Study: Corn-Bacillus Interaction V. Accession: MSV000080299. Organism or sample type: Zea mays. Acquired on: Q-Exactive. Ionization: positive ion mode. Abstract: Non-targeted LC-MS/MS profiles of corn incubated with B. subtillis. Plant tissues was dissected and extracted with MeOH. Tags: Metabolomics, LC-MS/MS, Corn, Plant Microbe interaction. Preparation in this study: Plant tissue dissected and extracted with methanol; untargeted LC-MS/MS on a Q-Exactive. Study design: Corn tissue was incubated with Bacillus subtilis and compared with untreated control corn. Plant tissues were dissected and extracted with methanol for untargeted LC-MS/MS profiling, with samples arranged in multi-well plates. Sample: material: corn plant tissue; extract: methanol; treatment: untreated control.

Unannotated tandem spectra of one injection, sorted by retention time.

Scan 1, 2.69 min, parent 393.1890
{89.060 1.7; 146.062 1.1; 149.024 2.1; 150.029 1.1; 203.055 0.5; 227.132 1.2; 283.156 0.9; 301.123 0.8; 393.188 100.0}

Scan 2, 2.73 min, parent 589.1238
{80.930 3.9; 84.082 5.1; 85.029 24.8; 89.060 4.6; 96.002 3.8; 140.068 31.9; 141.053 6.1; 160.039 17.9; 161.046 5.1; 169.048 14.8; 185.045 7.3; 188.034 8.4; 213.037 100.0; 231.047 31.9; 259.042 34.0; 264.162 6.8; 285.119 6.3; 313.075 20.3; 325.399 4.9; 343.088 6.0; 378.079 62.0; 379.088 10.3; 395.015 5.9; 396.097 25.7; 409.092 7.1; 424.085 40.4; 427.110 9.7; 445.117 8.7}

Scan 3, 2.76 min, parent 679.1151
{147.076 8.9; 207.068 5.6; 244.129 41.0; 367.021 8.8; 385.023 61.0; 386.028 11.7; 387.039 7.4; 389.018 25.2; 390.029 6.1; 395.007 14.1; 401.024 5.6; 403.034 100.0; 404.038 25.8; 407.036 6.9; 413.018 35.4; 414.023 9.0; 421.044 15.4; 431.028 37.4; 432.035 10.7; 441.056 6.8; 451.042 4.9; 469.043 17.5; 470.056 6.2; 487.055 59.0; 488.058 17.4; 505.064 7.8; 651.121 7.8; 652.138 5.1}

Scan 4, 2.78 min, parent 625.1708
{85.029 34.7; 129.056 7.4; 205.047 31.5; 229.158 6.5; 287.077 7.3; 299.055 13.7; 311.060 9.2; 313.076 8.7; 315.049 26.6; 316.060 7.0; 329.065 100.0; 330.070 19.7; 331.081 25.3; 332.089 3.7; 339.051 35.7; 340.059 6.3; 341.065 19.4; 342.075 6.6; 357.061 44.1; 358.064 11.7; 359.082 11.9; 361.090 15.4; 371.082 6.2; 379.104 3.6; 387.078 7.4; 395.082 3.4; 403.071 15.4; 404.075 3.1}

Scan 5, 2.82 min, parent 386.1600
{86.097 3.2; 89.060 1.6; 109.030 3.5; 121.030 3.2; 130.086 50.5; 131.091 1.8; 137.061 5.2; 146.119 1.7; 151.077 4.1; 166.051 1.6; 175.040 2.6; 181.052 2.6; 183.081 7.2; 187.078 3.9; 197.062 1.7; 201.055 17.9; 202.060 1.6; 207.066 5.8; 211.075 44.5; 212.079 7.0; 215.070 100.0; 216.074 14.4; 257.056 3.3; 257.081 59.8; 258.084 10.2; 299.060 3.6; 339.129 3.3; 386.160 69.2}

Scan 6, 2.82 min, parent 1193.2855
{85.029 2.1; 266.102 1.6; 299.058 2.6; 321.043 2.9; 333.044 5.8; 349.038 5.4; 351.055 5.8; 379.048 2.4; 381.065 7.5; 403.040 1.8; 413.093 5.2; 414.095 2.1; 431.108 1.7; 433.111 1.7; 433.485 1.6; 435.078 7.9; 436.079 1.5; 453.079 32.1; 454.092 6.9; 471.101 5.0; 497.111 4.2; 599.136 24.9; 600.140 10.3; 601.161 2.6; 617.148 100.0; 618.152 30.1; 619.163 2.8; 1003.638 1.5}

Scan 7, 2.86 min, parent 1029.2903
{85.029 11.0; 147.046 30.1; 247.060 71.1; 273.075 95.4; 274.081 17.3; 287.059 12.1; 299.054 62.8; 325.075 13.2; 329.070 12.1; 333.042 11.4; 339.090 13.4; 351.052 12.5; 353.069 11.5; 395.077 56.0; 413.085 100.0; 414.097 25.5; 431.098 52.7; 432.108 9.2; 435.073 18.8; 516.102 10.1; 531.095 11.5; 533.118 32.0; 549.115 10.7; 599.139 100.0; 600.148 18.7; 685.172 30.3; 686.173 11.2; 703.174 11.0}

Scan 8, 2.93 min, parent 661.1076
{166.052 19.9; 177.056 10.9; 367.016 10.4; 369.029 46.4; 373.029 11.3; 379.018 6.6; 385.023 70.5; 386.035 18.0; 387.040 63.0; 389.018 45.6; 395.008 30.5; 397.024 31.5; 401.026 13.3; 403.034 100.0; 404.036 22.9; 413.018 79.9; 414.029 12.6; 415.033 30.2; 421.051 14.4; 431.027 75.7; 432.041 16.0; 441.058 11.4; 453.057 16.2; 469.053 16.1; 470.053 6.3; 471.060 33.2; 487.053 62.4; 488.069 18.2}

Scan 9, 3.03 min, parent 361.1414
{135.118 1.1; 149.025 1.2; 167.072 1.7; 170.062 1.3; 190.089 4.1; 210.081 1.0; 214.050 23.0; 215.055 2.2; 241.098 14.6; 242.107 3.5; 269.092 13.2; 270.078 2.0; 270.100 5.3; 273.123 10.9; 274.112 9.3; 288.091 10.9; 289.095 2.8; 301.118 100.0; 302.089 1.3; 302.121 20.0; 303.127 1.4; 329.117 1.5}

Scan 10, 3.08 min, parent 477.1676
{86.097 2.1; 89.060 1.8; 133.087 1.9; 170.199 1.4; 243.732 1.9; 278.987 1.9; 301.075 2.4; 301.124 8.8; 347.109 10.3; 403.101 1.8; 428.249 1.9; 459.163 2.3; 477.167 100.0}

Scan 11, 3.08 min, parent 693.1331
{95.933 4.7; 108.041 5.5; 129.102 5.7; 194.122 5.8; 207.068 7.3; 212.019 5.8; 313.074 10.7; 366.675 5.2; 386.029 7.6; 397.031 6.2; 399.039 63.3; 400.047 8.5; 403.034 57.4; 404.042 8.6; 415.035 41.0; 416.040 7.7; 417.050 100.0; 418.059 21.8; 421.051 8.1; 427.039 9.0; 433.049 10.8; 435.068 6.8; 445.053 7.8; 455.069 8.6; 469.053 6.3; 483.069 32.0; 501.077 22.1; 519.082 8.3}

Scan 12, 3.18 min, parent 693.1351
{86.097 1.9; 191.073 3.1; 367.018 7.9; 373.032 2.5; 375.044 3.3; 383.013 2.4; 385.023 58.2; 386.027 13.1; 387.038 3.1; 389.025 5.7; 401.018 39.8; 402.028 5.1; 403.034 100.0; 404.037 16.8; 419.029 11.1; 421.045 15.0; 422.052 1.9; 441.057 9.1; 442.061 2.0; 451.037 2.0; 457.046 1.9; 459.070 6.7; 469.044 16.5; 487.064 9.2; 488.066 2.1; 526.804 1.8; 529.070 2.0; 587.119 2.8}

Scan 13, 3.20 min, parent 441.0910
{82.970 1.7; 84.082 2.0; 86.097 2.1; 102.092 3.9; 138.074 1.9; 140.070 4.2; 141.909 2.2; 145.030 4.4; 161.021 100.0; 162.027 8.2; 166.834 2.3; 177.055 33.1; 178.060 4.1; 232.071 18.1; 232.931 4.5; 250.941 2.9; 256.022 2.0; 257.896 2.6; 265.133 2.1; 265.158 7.0; 276.053 13.2; 398.203 2.3; 425.093 4.6; 441.090 24.8}

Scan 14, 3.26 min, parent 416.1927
{105.071 2.8; 133.101 100.0; 134.105 12.7; 167.072 1.2; 213.040 1.5; 299.055 6.0; 313.072 1.2; 327.050 12.3; 328.058 1.3; 381.103 1.6}

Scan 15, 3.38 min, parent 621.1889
{85.029 2.4; 184.076 5.1; 287.055 100.0; 288.058 21.7; 289.062 1.5; 313.071 9.3; 325.074 2.0; 327.092 1.5; 329.072 5.7; 336.847 1.2; 341.072 1.5; 343.082 25.3; 344.090 4.8; 353.073 5.3; 355.084 1.4; 383.080 2.2; 399.078 2.0; 409.096 3.4; 415.109 4.8; 425.095 5.3; 426.098 1.8; 427.105 2.7; 439.112 1.6; 443.106 7.6; 444.106 2.0; 445.116 1.5; 457.119 2.4; 475.128 2.6}

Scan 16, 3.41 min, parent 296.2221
{81.071 7.1; 84.960 11.1; 91.055 6.4; 93.071 5.6; 95.086 4.2; 105.071 4.3; 107.086 1.9; 119.086 1.8; 121.102 1.7; 131.087 2.1; 133.102 3.0; 158.928 10.6; 176.939 11.1; 186.926 6.5; 194.027 9.1; 194.952 2.4; 204.933 22.6; 214.921 9.3; 222.024 2.2; 222.947 8.7; 232.928 90.9; 233.935 2.0; 250.939 58.0; 251.947 2.2; 256.265 2.9; 264.200 2.4; 278.215 4.5; 296.222 100.0}

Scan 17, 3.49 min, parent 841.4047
{82.946 2.4; 86.097 13.2; 104.108 10.4; 125.001 5.2; 171.913 2.7; 184.074 100.0; 185.078 5.3; 222.087 2.5; 270.092 2.8; 320.266 2.7; 342.389 2.6; 349.183 2.6}

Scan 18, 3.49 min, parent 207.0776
{84.960 88.1; 95.049 1.5; 102.970 17.6; 110.060 1.9; 120.981 6.6; 122.061 1.0; 123.044 1.2; 125.986 16.1; 143.997 38.8; 149.060 5.2; 162.008 3.7; 166.050 100.0; 167.013 1.5; 167.053 10.9; 177.055 1.5; 194.045 18.4}

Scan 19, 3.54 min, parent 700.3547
{78.029 5.0; 85.029 13.1; 97.066 23.1; 109.066 10.9; 124.850 6.4; 137.062 5.4; 145.050 5.7; 271.209 7.3; 277.907 5.8; 287.059 24.3; 345.242 100.0; 346.251 27.3}

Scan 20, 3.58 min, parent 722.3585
{76.023 16.7; 81.071 4.7; 83.086 50.0; 115.113 6.8; 129.067 5.2; 130.051 6.1; 140.068 100.0; 144.013 5.3; 147.046 12.9; 162.022 21.8; 179.051 32.9; 231.047 14.9; 233.060 22.3; 308.094 4.9; 348.200 25.6; 422.240 5.8; 440.254 5.5; 472.282 9.9; 525.267 7.0; 543.281 5.8; 551.516 14.3; 557.294 8.7; 575.300 83.6; 576.304 33.3; 577.315 11.9; 629.323 5.2; 647.335 14.6; 722.364 6.1}

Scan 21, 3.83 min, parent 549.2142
{137.061 6.0; 147.044 33.9; 168.959 4.5; 184.074 31.9; 186.971 17.4; 283.089 7.3; 331.165 24.6; 349.169 100.0; 350.178 21.2; 363.187 5.3; 367.180 68.6; 368.191 18.6; 381.194 45.8; 382.204 7.0; 399.213 23.4; 437.258 6.1; 443.152 25.9; 461.167 13.4; 467.160 6.1; 475.187 5.5; 485.161 63.0; 486.176 16.1; 499.177 47.9; 500.188 8.6; 503.181 20.7; 517.188 33.3; 518.195 6.5; 535.200 27.9}

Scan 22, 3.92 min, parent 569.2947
{140.070 11.5; 147.046 4.6; 184.076 3.8; 224.109 3.2; 247.016 3.1; 256.777 2.9; 288.027 2.6; 408.924 2.6; 446.516 2.7; 511.216 3.5; 569.294 100.0}

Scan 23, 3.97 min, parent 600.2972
{79.055 4.5; 81.071 12.4; 83.087 2.8; 93.071 4.3; 95.087 11.3; 107.086 5.8; 109.102 4.4; 119.087 4.2; 147.045 3.4; 147.117 4.1; 168.086 5.9; 170.102 6.0; 231.045 5.1; 242.124 7.1; 270.108 11.6; 275.204 3.7; 282.157 14.0; 344.146 4.8; 350.222 6.9; 368.231 4.6; 378.209 4.2; 384.178 13.3; 385.181 4.4; 453.243 100.0; 454.246 28.8; 455.265 18.0; 526.278 3.5; 551.151 3.4}

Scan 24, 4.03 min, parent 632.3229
{81.071 4.7; 95.050 4.8; 95.086 4.0; 99.056 3.4; 130.051 4.2; 145.063 26.1; 147.046 12.5; 151.114 12.6; 162.024 4.6; 163.113 4.3; 177.035 5.5; 181.062 5.7; 231.046 5.5; 256.094 3.7; 275.205 15.2; 307.225 24.6; 313.390 3.3; 332.211 3.5; 338.220 5.5; 364.238 16.4; 407.246 13.0; 408.246 3.7; 467.257 100.0; 468.262 37.6; 469.268 5.6; 485.268 19.0; 539.284 3.4; 557.297 5.7}

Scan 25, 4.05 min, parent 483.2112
{79.055 2.7; 81.071 7.5; 83.086 2.5; 91.055 2.3; 95.086 2.4; 105.071 2.7; 109.102 7.1; 121.101 2.0; 123.119 2.2; 131.051 2.1; 133.102 2.9; 134.982 20.1; 140.069 4.0; 147.118 2.7; 169.028 6.8; 230.151 3.3; 232.930 2.3; 269.177 3.6; 270.179 13.7; 275.204 4.2; 277.219 2.4; 278.221 3.0; 296.232 2.1; 351.323 2.0; 368.147 2.1; 371.220 100.0; 372.223 26.8; 483.212 22.6}

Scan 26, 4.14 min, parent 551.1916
{81.071 2.1; 86.097 7.7; 91.054 5.7; 95.087 2.9; 104.108 2.9; 119.049 13.6; 125.001 2.8; 131.051 1.1; 137.061 1.3; 147.044 100.0; 148.047 9.8; 151.077 2.4; 161.062 3.3; 172.052 5.0; 179.072 1.8; 181.052 1.2; 184.073 58.4; 185.077 4.2; 191.073 2.6; 207.068 3.0; 215.071 5.2; 339.129 1.2; 355.119 5.3; 387.145 4.7; 388.152 1.2; 389.236 1.1; 447.354 1.3}

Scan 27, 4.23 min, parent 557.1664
{86.097 3.2; 99.045 2.6; 109.030 3.1; 117.035 2.1; 127.040 1.9; 145.029 22.8; 146.034 2.4; 146.982 5.8; 169.050 15.8; 177.055 100.0; 178.058 13.9; 285.080 2.9; 303.086 3.4; 375.251 10.0; 499.245 8.7}

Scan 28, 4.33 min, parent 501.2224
{79.055 1.4; 81.071 1.6; 91.055 1.0; 97.102 1.5; 107.087 1.5; 109.102 1.2; 133.103 2.6; 134.982 19.4; 147.045 1.8; 176.995 1.4; 209.021 3.6; 293.216 3.5; 333.203 5.2; 349.173 1.1; 389.230 100.0; 390.187 1.4; 390.233 26.4; 391.246 4.4; 407.241 5.3; 501.222 35.6}

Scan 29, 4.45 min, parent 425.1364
{81.071 2.9; 84.081 2.5; 90.978 3.7; 97.102 1.2; 125.097 1.9; 147.044 6.8; 157.124 1.2; 167.072 2.7; 168.102 7.9; 169.028 1.4; 180.138 13.7; 181.144 2.7; 220.938 3.4; 232.932 3.7; 236.167 2.1; 239.027 2.9; 240.197 2.0; 250.942 1.2; 257.037 1.1; 268.150 3.0; 268.191 100.0; 269.168 1.1; 269.194 29.3; 270.201 3.9; 288.925 1.3; 307.230 2.4; 349.175 1.1; 425.135 8.1}

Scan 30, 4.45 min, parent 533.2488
{86.097 3.6; 104.108 8.1; 115.038 2.1; 117.914 1.6; 117.941 1.4; 119.050 1.5; 134.983 3.5; 143.018 1.8; 147.046 11.1; 167.072 1.8; 184.073 36.6; 191.011 1.5; 209.019 37.5; 262.924 1.7; 287.054 17.5; 337.112 2.6; 338.112 1.8; 347.220 19.2; 348.229 3.2; 365.229 12.0; 369.140 1.9; 411.024 1.8; 421.298 2.0; 441.205 1.8; 459.219 8.0; 533.248 100.0}

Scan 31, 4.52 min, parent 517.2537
{81.071 1.0; 85.102 2.9; 91.055 1.1; 95.086 2.3; 113.097 2.5; 134.982 13.0; 147.044 15.2; 165.130 3.7; 209.021 1.3; 277.221 3.4; 349.234 4.5; 405.184 3.6; 405.210 3.5; 405.261 100.0; 406.265 29.0; 407.274 3.0; 423.281 2.9; 517.253 23.6}

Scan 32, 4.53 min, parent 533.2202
{147.046 19.1; 184.074 48.8; 186.971 21.0; 262.926 5.3; 277.086 5.3; 287.055 39.5; 333.173 44.9; 336.367 5.0; 347.264 8.2; 351.185 100.0; 352.194 25.5; 365.200 32.0; 365.273 5.5; 369.195 30.4; 383.211 97.8; 384.220 18.2; 389.207 5.5; 421.238 9.4; 421.302 38.3; 422.303 6.5; 441.176 8.5; 459.191 8.4; 469.171 19.3; 487.176 59.4; 488.188 7.4; 515.214 6.7; 519.204 56.5; 520.213 7.7}

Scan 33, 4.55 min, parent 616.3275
{81.071 7.2; 93.071 2.3; 95.086 3.3; 105.070 2.0; 116.017 3.9; 144.013 2.5; 147.045 6.7; 162.023 2.6; 170.102 4.3; 211.756 2.2; 231.047 9.9; 256.140 12.3; 272.122 2.9; 277.219 3.7; 307.229 2.8; 330.397 3.2; 340.239 2.9; 352.234 2.9; 358.161 8.0; 366.256 9.5; 384.264 3.4; 469.213 5.6; 469.273 100.0; 470.276 30.7; 471.280 7.3; 521.655 2.3; 541.305 9.6; 542.302 4.1}

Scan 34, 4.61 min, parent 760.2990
{86.097 5.1; 95.086 2.6; 107.050 7.1; 119.051 7.2; 125.001 2.7; 147.044 100.0; 148.049 10.4; 167.071 11.2; 184.073 58.8; 185.077 11.6; 186.080 1.8; 201.094 2.0; 229.089 6.4; 231.105 9.8; 263.111 3.0; 291.105 7.1; 319.100 2.7; 323.133 5.6; 337.111 2.4; 351.124 10.2; 352.136 1.8; 353.107 2.3; 368.133 8.8; 383.149 80.6; 384.154 22.4; 517.188 1.9; 573.497 1.9; 575.509 2.1}

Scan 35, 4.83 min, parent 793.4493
{379.246 17.4; 380.249 4.7; 437.194 100.0; 438.140 1.2; 438.197 27.7; 439.201 3.1}

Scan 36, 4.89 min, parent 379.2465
{81.071 0.7; 147.044 2.2; 195.101 0.6; 205.087 2.1; 209.116 1.2; 221.115 3.7; 227.055 0.7; 281.141 1.6; 293.136 9.9; 294.144 0.6; 309.171 0.6; 333.171 0.7; 339.185 3.2; 340.282 3.4; 349.242 0.6; 363.218 0.6; 379.246 100.0}

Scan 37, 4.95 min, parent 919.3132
{91.055 5.4; 105.071 4.8; 119.049 12.0; 131.050 5.1; 133.066 3.4; 147.044 100.0; 148.049 11.7; 161.060 12.0; 167.071 12.6; 191.070 16.7; 193.087 8.4; 207.068 4.9; 261.094 2.4; 277.090 2.4; 278.096 2.6; 293.215 5.9; 299.058 4.0; 309.115 2.2; 321.118 8.5; 323.094 2.4; 329.070 2.5; 349.113 5.8; 351.128 6.3; 366.114 4.2; 367.120 2.4; 381.134 16.6; 382.143 2.7; 383.154 5.4}

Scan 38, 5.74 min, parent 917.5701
{479.249 7.9; 480.256 3.1; 487.214 3.9; 493.262 5.1; 517.223 21.5; 518.227 13.4; 519.237 5.1; 523.237 3.3; 535.232 7.1; 536.237 3.3; 537.252 6.1; 547.233 4.3; 551.266 100.0; 552.273 60.3; 553.278 12.2; 579.241 12.2; 580.242 8.8; 589.245 5.1; 590.247 3.2; 607.256 6.0; 621.251 6.5; 639.279 28.2; 640.279 10.9; 830.571 4.1; 831.575 3.7; 899.533 3.4; 900.535 2.9; 917.579 11.0}

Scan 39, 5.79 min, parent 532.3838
{81.071 6.0; 93.071 4.0; 95.086 5.3; 107.087 3.7; 109.102 3.7; 115.022 3.4; 121.065 6.7; 123.082 4.9; 139.077 5.8; 143.016 16.6; 145.050 2.5; 149.062 9.0; 167.071 12.1; 177.057 4.4; 185.083 7.5; 193.052 3.8; 195.066 19.7; 211.060 8.8; 212.067 5.2; 213.076 100.0; 214.079 10.4; 269.138 28.2; 270.146 5.4; 277.221 4.8; 287.154 4.2; 343.218 4.2; 447.357 5.8; 532.381 6.9}

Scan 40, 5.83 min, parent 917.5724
{479.246 6.1; 480.254 3.2; 493.261 4.0; 501.237 2.8; 502.241 2.2; 503.252 2.7; 517.221 6.6; 518.227 4.4; 519.236 3.4; 535.248 2.7; 537.251 6.0; 547.235 4.0; 548.249 2.1; 551.141 2.7; 551.266 100.0; 552.271 57.5; 553.276 14.3; 579.244 5.9; 580.247 3.1; 607.254 4.8; 621.273 8.6; 622.281 3.0; 639.282 22.2; 640.286 9.8; 641.288 2.0; 830.570 4.5; 831.591 2.3; 917.576 9.6}

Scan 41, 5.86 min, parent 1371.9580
{81.070 4.7; 93.070 2.6; 95.085 4.8; 327.077 6.0; 383.141 20.3; 384.144 5.9; 439.203 48.9; 440.206 19.0; 495.266 100.0; 496.269 46.6; 497.273 7.3; 551.328 52.4; 552.332 27.4; 553.334 5.9; 573.488 5.6; 574.489 2.7; 575.503 10.7; 576.506 3.5; 597.489 3.4; 599.504 2.7; 607.391 39.8; 608.395 24.3; 609.400 5.0; 663.454 48.2; 664.457 35.9; 665.460 9.0; 708.513 3.8; 709.499 3.7}

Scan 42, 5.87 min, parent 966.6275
{81.071 3.8; 89.060 6.3; 93.070 1.9; 95.050 2.2; 95.087 2.3; 121.103 2.3; 123.988 1.7; 131.087 1.6; 133.087 3.3; 149.133 2.1; 163.041 3.2; 178.158 1.5; 203.110 10.4; 212.082 1.8; 219.105 11.5; 219.176 4.8; 259.169 100.0; 260.172 16.8; 263.835 1.8; 313.279 9.9; 314.279 2.4; 359.181 1.8; 527.319 2.0; 573.495 2.2; 693.147 2.2}

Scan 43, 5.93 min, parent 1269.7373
{219.854 1.1; 233.105 1.2; 460.231 1.9; 461.243 6.0; 547.270 29.7; 547.925 1.2; 548.275 9.5; 607.292 100.0; 608.295 40.2; 609.310 2.2; 640.734 1.4; 649.833 1.3; 780.360 1.4}

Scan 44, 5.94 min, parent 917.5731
{479.247 9.1; 503.254 5.7; 517.235 5.5; 519.245 4.8; 521.231 8.3; 537.255 8.9; 539.229 2.8; 547.231 8.3; 550.265 4.0; 551.266 100.0; 552.270 58.9; 553.278 14.6; 563.240 3.7; 565.252 8.8; 567.268 7.0; 578.263 3.9; 579.258 10.8; 595.263 4.0; 607.265 5.4; 609.246 5.6; 621.275 14.9; 622.273 7.8; 638.282 4.0; 639.279 29.0; 640.276 16.2; 641.264 9.5; 830.586 5.0; 917.587 11.5}

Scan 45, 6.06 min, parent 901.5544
{471.220 6.5; 499.212 22.6; 500.220 8.7; 515.250 8.1; 517.223 25.8; 518.227 13.7; 529.223 19.1; 531.239 17.9; 532.246 7.4; 535.235 6.8; 545.218 81.2; 546.221 31.2; 547.225 6.9; 559.235 8.4; 561.214 7.6; 562.219 9.2; 563.272 14.2; 564.275 6.9; 573.215 18.8; 574.217 9.2; 591.262 27.3; 592.264 12.0; 605.240 100.0; 606.243 41.7; 621.235 21.8; 622.236 19.9; 623.266 24.6; 624.273 11.8}

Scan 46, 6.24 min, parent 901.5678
{475.211 7.3; 485.235 15.8; 499.212 10.0; 503.247 11.2; 515.246 18.7; 516.253 7.2; 517.223 13.8; 529.223 10.6; 531.239 60.2; 532.243 24.8; 545.218 49.7; 546.221 19.7; 549.250 6.5; 559.234 24.0; 560.238 10.2; 563.268 50.6; 564.271 21.1; 573.213 12.0; 591.260 100.0; 592.264 40.8; 593.262 6.8; 605.240 60.1; 606.243 27.5; 621.234 11.8; 622.260 10.8; 623.284 31.2; 624.288 13.7; 901.581 7.4}

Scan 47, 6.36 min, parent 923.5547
{81.071 1.1; 117.093 1.1; 349.205 1.1; 406.194 4.8; 462.253 1.2; 508.192 1.0; 522.215 1.5; 537.152 3.5; 537.226 100.0; 538.229 36.8; 539.241 3.7; 551.224 1.1; 556.196 6.9; 569.258 1.1; 581.227 3.8; 613.242 11.4; 614.251 6.3; 629.225 6.8; 645.270 25.9; 646.274 11.1; 755.476 1.5; 923.558 21.9}

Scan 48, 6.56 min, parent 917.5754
{465.238 17.7; 480.256 10.9; 503.244 86.8; 504.246 34.3; 520.254 6.9; 521.254 29.4; 535.274 7.1; 547.233 23.9; 548.245 12.8; 552.273 34.9; 553.280 10.8; 561.253 20.4; 565.244 75.3; 566.246 25.0; 579.261 70.0; 580.264 46.8; 589.245 21.0; 606.261 16.5; 607.256 50.1; 608.270 18.5; 621.271 50.6; 622.272 23.0; 623.268 15.1; 639.282 100.0; 640.282 40.8; 885.554 39.7; 886.558 36.9; 917.572 45.0}

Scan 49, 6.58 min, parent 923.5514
{81.071 5.8; 84.001 3.9; 95.087 5.3; 275.203 5.3; 345.916 4.4; 483.298 5.1; 537.227 76.9; 538.228 45.7; 551.210 18.7; 556.196 59.2; 595.202 9.6; 613.254 6.5; 627.228 7.3; 629.222 61.0; 645.236 100.0; 646.258 43.6; 655.225 5.0; 683.370 5.4; 777.923 5.4; 923.544 43.9}

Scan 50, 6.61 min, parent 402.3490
{79.055 0.7; 83.086 2.2; 85.102 0.6; 97.102 1.9; 107.050 0.7; 108.058 2.0; 111.118 1.1; 121.065 1.4; 124.053 0.8; 136.052 18.1; 137.060 43.8; 138.068 27.1; 139.073 3.0; 149.062 2.5; 149.097 1.3; 150.068 11.0; 151.076 0.6; 163.076 6.4; 177.091 57.3; 178.094 7.8; 191.109 2.8; 192.117 3.2; 206.133 0.7; 386.053 0.7; 402.349 100.0}

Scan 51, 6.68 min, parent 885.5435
{83.086 1.4; 97.102 1.7; 445.211 1.5; 446.216 1.4; 447.222 3.3; 473.205 3.6; 474.204 5.9; 475.210 7.1; 476.226 3.3; 503.252 3.9; 519.239 12.2; 520.253 4.5; 531.248 5.3; 547.234 100.0; 548.237 43.7; 549.246 10.2; 575.242 1.4; 579.260 11.5; 580.275 4.3; 591.261 14.8; 606.248 12.1; 607.159 2.8; 607.255 79.9; 608.259 34.2; 609.269 19.8; 857.578 4.2; 858.578 3.6; 885.549 10.1}
